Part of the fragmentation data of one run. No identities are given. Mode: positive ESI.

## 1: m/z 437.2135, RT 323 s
105.0317	2
109.0590	1
123.0427	1
177.0892	1
201.1194	1
215.0178	1
221.1185	1
264.1638	1
266.2034	1
283.1637	1
295.3025	1
314.1647	1
399.0688	1
417.0735	1
421.3588	1
434.1909	2
435.1953	1
437.2126	100

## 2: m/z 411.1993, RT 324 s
105.0323	18
121.0265	14
149.0988	9
161.0650	9
177.0901	100
178.0952	29
193.0838	39
195.1009	12
201.1081	27
202.1131	9
211.0885	9
227.1189	9
251.0435	10
270.1169	11
273.1679	54
274.1776	22
377.1969	14
394.1958	14

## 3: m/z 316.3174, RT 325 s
97.1002	1
105.0325	22
106.0345	3
119.0857	2
141.9948	1
149.0588	100
150.0616	13
182.1209	1
227.0860	1
245.1408	1
245.2187	2
253.2608	1
259.1054	1
263.2333	3
265.0145	1
278.2104	1
314.1646	1
316.3198	33

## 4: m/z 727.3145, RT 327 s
93.0694	5
105.0683	4
107.0845	5
133.0638	5
135.0793	8
141.0676	6
143.0814	7
225.1624	6
245.1501	5
285.1790	6
337.0977	8
367.1880	8
411.2279	11
427.2018	9
428.2197	6
434.0757	7
647.3070	5
727.3130	100

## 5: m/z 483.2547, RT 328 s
105.0350	5
111.0446	4
143.0059	5
177.0907	8
201.1075	9
211.0627	4
213.0487	4
215.1317	4
217.0342	4
217.2041	4
245.1609	7
264.1445	4
273.1697	15
297.2190	6
377.2003	5
396.7025	4
448.2797	5
483.2566	100

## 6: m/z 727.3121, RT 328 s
133.1043	9
142.0698	8
143.0911	9
155.0873	14
157.0831	8
158.1015	8
193.1171	8
219.1011	9
245.1408	14
292.1746	9
337.1060	16
365.1436	11
404.2500	11
413.2022	12
441.2148	13
451.2323	11
690.4397	9
727.3120	100

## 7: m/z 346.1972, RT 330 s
101.0588	12
105.0328	5
111.0423	29
112.0466	5
128.0830	21
129.0535	18
163.0733	6
164.0771	11
183.1002	12
192.1082	9
201.1110	100
202.1148	7
219.1211	5
228.1335	32
237.1375	26
273.1679	29
274.1686	5
327.2447	5

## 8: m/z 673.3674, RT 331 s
101.0593	35
111.0422	72
129.0517	44
163.0730	22
175.0771	22
201.1105	35
202.1244	28
227.1248	20
273.1672	100
274.1726	18
335.2124	24
343.1528	17
401.2077	18
583.3091	21
588.2978	17
601.3246	28
602.3187	26
611.2371	18

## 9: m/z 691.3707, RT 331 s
101.0583	16
111.0435	38
129.0533	34
201.1112	39
202.1076	10
227.0544	9
273.1680	100
274.1700	29
365.1324	11
401.2153	64
402.2195	24
473.2712	70
474.2767	18
601.3188	88
602.3202	27
673.3801	68
674.3802	43
675.3819	10

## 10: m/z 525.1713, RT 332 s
105.0313	6
106.9906	6
111.0823	8
125.0622	7
168.1171	6
177.0886	6
195.1336	6
197.1300	6
232.1349	7
235.1313	6
365.1406	6
366.1386	6
377.1891	13
378.1390	6
391.2171	6
488.3786	7
489.3557	8
525.1738	100

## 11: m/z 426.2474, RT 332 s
101.0581	7
105.0307	7
119.0483	30
120.0538	7
136.9221	8
177.0888	34
178.0929	10
191.1046	100
192.1083	40
193.1100	8
201.1105	15
209.1088	15
215.1232	17
273.1665	27
341.1263	12
391.2113	16
409.2180	7
409.3130	7

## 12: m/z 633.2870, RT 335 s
125.0984	10
161.0936	11
209.1001	10
211.1434	10
217.0545	10
243.1171	14
297.2255	10
316.2251	11
320.6734	11
337.1041	15
338.8535	10
425.2393	15
443.2732	12
597.3682	11
607.4163	11
631.2687	13
631.3736	11
633.2814	100

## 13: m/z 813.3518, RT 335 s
107.0852	9
143.0833	15
145.0936	7
181.1008	6
183.1120	7
197.1299	7
209.0541	5
251.1742	11
337.1064	5
394.2153	6
432.2370	6
453.2147	6
514.2422	6
635.2964	5
809.4194	5
810.4867	5
811.4016	8
813.3516	100

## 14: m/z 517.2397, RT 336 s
105.0343	10
117.0896	11
163.0745	26
165.0098	4
177.0886	4
221.1137	6
252.1345	4
273.1543	4
275.0436	4
301.1873	4
307.1931	4
337.0955	4
362.1927	4
366.6713	4
392.7049	4
392.7522	4
481.3128	5
517.2392	100

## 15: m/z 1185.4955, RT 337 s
244.1249	8
325.1840	12
503.2747	12
565.3078	8
705.3066	10
825.3543	9
827.3726	8
885.3811	9
886.3798	11
945.4026	9
946.4059	11
947.4206	10
1006.4297	14
1065.4510	17
1125.4698	21
1181.5221	10
1182.5514	15
1185.4951	100

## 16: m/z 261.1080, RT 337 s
98.0606	6
104.0031	6
113.0945	6
139.0066	9
141.0912	8
158.9073	7
180.0696	7
192.0823	7
217.9812	6
218.0869	6
223.0414	6
258.2803	6
259.0920	5
259.2749	7
261.1084	100

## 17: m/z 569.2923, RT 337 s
91.0498	3
101.0560	3
123.0802	3
133.0798	3
149.1352	3
199.1691	4
261.1029	3
267.1505	3
291.0507	4
327.2160	3
337.0998	10
339.1026	3
535.3672	3
537.3447	3
549.3395	3
553.3455	4
567.3256	5
569.2901	100

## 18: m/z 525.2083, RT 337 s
97.0610	4
105.0307	6
120.9938	4
177.0909	7
179.0679	4
227.1259	4
273.1642	5
293.1935	4
333.2065	6
376.1930	5
377.1963	7
471.3526	6
493.3252	6
505.3548	6
507.3271	8
509.3168	4
523.3552	5
525.2086	100

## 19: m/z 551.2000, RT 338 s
121.1053	8
129.0903	14
183.1185	8
202.1301	9
213.1067	9
218.2014	10
223.1335	10
227.1398	8
253.1332	8
301.1564	10
323.1849	9
337.1022	8
342.1960	11
388.2108	8
549.2934	13
549.3211	10
549.3726	12
551.1979	100

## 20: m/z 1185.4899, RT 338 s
143.0853	18
155.0831	14
443.2598	15
503.2781	14
765.3496	27
825.3660	30
827.3628	23
885.3900	23
886.3896	19
945.4153	24
946.4158	16
1005.4258	33
1006.4246	15
1007.4280	15
1065.4551	34
1066.4518	26
1125.4714	20
1185.4927	100

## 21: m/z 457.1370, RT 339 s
105.0334	37
106.0376	6
107.0976	6
117.0743	6
125.0956	6
132.0840	6
144.1112	7
177.0898	65
178.0945	9
209.1520	6
217.0840	6
225.1666	7
281.0509	9
295.2206	6
360.2319	6
363.1282	7
455.2961	6
457.1371	100

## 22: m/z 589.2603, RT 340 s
105.0327	3
149.0578	9
149.1013	3
150.0646	4
227.1279	3
281.1576	3
291.1581	3
337.1094	3
351.1115	3
365.1316	7
399.2323	3
410.3218	8
411.3243	5
429.3436	4
511.2730	3
572.3693	4
587.3680	5
589.2607	100

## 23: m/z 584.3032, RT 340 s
105.0300	14
111.0425	21
129.0512	15
149.0585	100
179.0014	14
255.1586	12
273.1647	15
331.2119	12
349.1749	14
401.2203	41
402.2083	13
446.2500	11
529.3445	12
549.2634	11
550.2830	12
567.2834	17
581.3477	11
584.3062	16

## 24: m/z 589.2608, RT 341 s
149.0585	22
177.0912	9
209.1520	9
293.2051	12
301.1737	10
317.2153	9
328.9614	11
351.1174	20
377.2030	14
401.2231	21
410.3193	12
415.2379	10
462.2141	9
537.3380	11
580.8280	9
586.3243	22
587.3179	21
589.2584	100

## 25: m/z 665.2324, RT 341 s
199.0889	8
207.0926	8
232.1278	8
273.0591	9
275.0866	12
321.2150	8
337.1003	100
337.1738	8
338.1079	23
347.0309	8
351.1172	67
351.2137	8
352.1236	17
365.1364	19
369.2419	9
512.2308	8
650.3869	9
663.3705	13

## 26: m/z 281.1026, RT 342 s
105.0321	6
109.0979	4
111.0394	3
123.0118	5
153.0314	3
157.0144	3
166.9997	3
177.0912	7
178.0954	3
185.0115	7
203.0227	6
217.0799	3
221.0326	4
226.0834	17
235.0881	5
257.0652	3
275.0775	6
281.1024	100

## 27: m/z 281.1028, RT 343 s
105.0317	12
141.0227	10
147.0346	6
159.0307	9
160.9913	7
177.0916	7
185.0097	8
203.0224	5
221.0240	6
226.0827	14
227.0829	6
229.0736	4
255.9436	4
257.0676	12
263.2397	6
275.0762	10
279.2321	9
281.1031	100

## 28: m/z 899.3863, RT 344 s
169.1015	9
173.0838	8
249.1414	7
277.1907	13
376.8182	8
397.2296	8
435.2881	10
457.2619	11
479.2333	11
480.2409	9
539.2509	11
779.3369	8
818.3879	8
819.3953	8
881.5488	8
895.4247	11
896.4455	8
899.3912	100

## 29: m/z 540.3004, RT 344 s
105.0329	22
123.0362	11
177.0903	100
199.0936	13
200.1002	16
201.1088	43
239.0930	11
327.1412	14
377.1982	66
378.1975	16
399.1938	11
401.2127	31
402.2140	12
423.1170	11
487.3267	11
498.4926	15
505.2419	21
523.3636	13

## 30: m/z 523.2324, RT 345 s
105.0329	45
177.0894	100
178.0916	27
201.1113	47
202.1156	12
273.1700	14
327.1377	12
377.1910	39
378.2004	20
399.2055	12
401.2185	16
403.2194	13
480.4806	16
487.3390	20
507.3200	12
509.2386	12
521.2171	12
521.3091	13

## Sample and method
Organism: Homo sapiens
Acquired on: maXis
Preparation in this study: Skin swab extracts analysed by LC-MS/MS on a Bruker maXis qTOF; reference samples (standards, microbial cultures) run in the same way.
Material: skin swab
Study: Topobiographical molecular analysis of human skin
